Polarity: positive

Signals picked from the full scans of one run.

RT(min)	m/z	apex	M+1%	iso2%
7.79	128.956	4.6e1	-	-
7.80	169.973	1.6e1	-	-
7.81	102.019	1.8e1	-	-
7.81	154.996	1.4e1	-	-
7.82	110.021	2.2e1	-	-
7.84	113.968	6.6e1	-	-
7.84	141.965	4.8e1	-	-
7.86	111.990	2.0e1	-	-
7.89	141.960	3.9e1	-	-
7.90	158.006	3.2e1	-	-
7.93	182.966	1.5e1	-	-
7.94	505.240	4.2e1	-	-
7.94	141.964	3.4e1	-	-
7.95	257.219	7.0e1	-	-
7.95	605.253	1.5e1	-	-
7.96	283.230	7.6e1	-	-
7.96	513.251	5.2e1	-	-
7.96	609.254	3.9e1	-	-
7.96	449.227	1.6e1	-	-
7.96	311.109	1.6e1	-	-
7.97	273.213	1.8e1	-	-
7.97	565.254	1.6e1	-	-
7.97	547.254	4.4e1	-	-
7.97	299.226	3.0e1	-	-
7.97	139.991	1.4e1	-	-
7.98	485.257	3.7e1	-	-
7.99	636.182	3.7e1	65	-
8.01	169.978	1.6e1	-	-
8.02	186.956	4.2e1	-	-
8.02	158.002	3.4e1	-	-
8.02	111.525	1.5e1	-	-
8.04	130.969	5.9e1	-	-
8.05	141.960	3.5e1	-	-
8.05	100.512	1.8e1	-	-
8.05	139.992	1.7e1	-	-
8.06	130.011	2.1e1	-	-
8.06	557.130	1.8e1	-	-
8.07	110.022	2.2e1	-	-
8.07	467.251	1.8e1	-	-
8.08	115.967	2.2e1	-	-
8.08	679.223	2.3e1	-	-
8.08	102.020	1.6e1	-	-
8.09	141.958	3.0e1	-	-
8.09	100.515	1.9e1	-	-
8.09	114.971	1.4e1	-	-
8.11	169.974	1.7e1	-	-
8.12	130.970	5.1e1	-	-
8.13	186.953	3.9e1	-	-
8.14	186.958	4.4e1	-	-
8.14	130.014	2.1e1	-	-
8.16	130.009	1.8e1	-	-
8.18	449.239	1.5e1	-	-
8.18	241.876	1.4e1	-	-
8.19	141.960	3.7e1	-	-
8.20	139.989	1.8e1	-	-
8.20	111.522	1.5e1	-	-
8.23	112.965	1.9e1	-	-
8.24	186.953	3.5e1	-	-
8.24	154.988	1.4e1	-	-
8.28	228.189	5.6e1	-	-
8.28	111.987	2.3e1	-	-
8.28	241.874	2.0e1	-	-
8.28	114.978	1.3e1	-	-
8.31	128.955	5.6e1	-	-
8.32	141.966	4.1e1	-	-
8.34	143.960	1.3e1	-	-
8.35	169.974	2.3e1	-	-
8.35	139.983	1.5e1	-	-
8.39	130.970	5.8e1	-	-
8.39	141.960	4.4e1	-	-
8.40	181.116	2.0e1	-	-
8.41	115.970	1.9e1	-	-
8.41	128.953	4.5e1	-	-
8.41	130.010	1.9e1	-	-
8.42	112.020	4.5e1	-	-
8.42	139.990	1.9e1	-	-
8.42	467.253	1.7e1	-	-
8.43	241.880	1.3e1	-	-
8.44	112.966	1.3e1	-	-
8.45	115.968	2.0e1	-	-
8.46	186.956	4.9e1	-	-
8.46	158.001	3.5e1	-	-
8.47	111.985	2.0e1	-	-
8.48	449.251	1.5e1	-	-
8.50	159.966	2.1e1	-	-
8.52	158.006	3.1e1	-	-
8.52	497.284	1.9e1	-	-
8.52	265.098	5.1e1	-	-
8.55	467.247	2.0e1	-	-
8.55	485.241	1.4e1	-	-
8.56	128.956	5.8e1	-	-
8.57	111.521	1.4e1	-	-
8.58	130.011	1.8e1	-	-
8.58	102.017	1.4e1	-	-
8.58	111.524	1.3e1	-	-
8.61	467.247	2.0e1	-	-
8.62	432.208	1.7e1	-	-
8.63	186.953	4.0e1	-	-
8.63	158.001	4.1e1	-	-
8.63	154.984	2.1e1	-	-
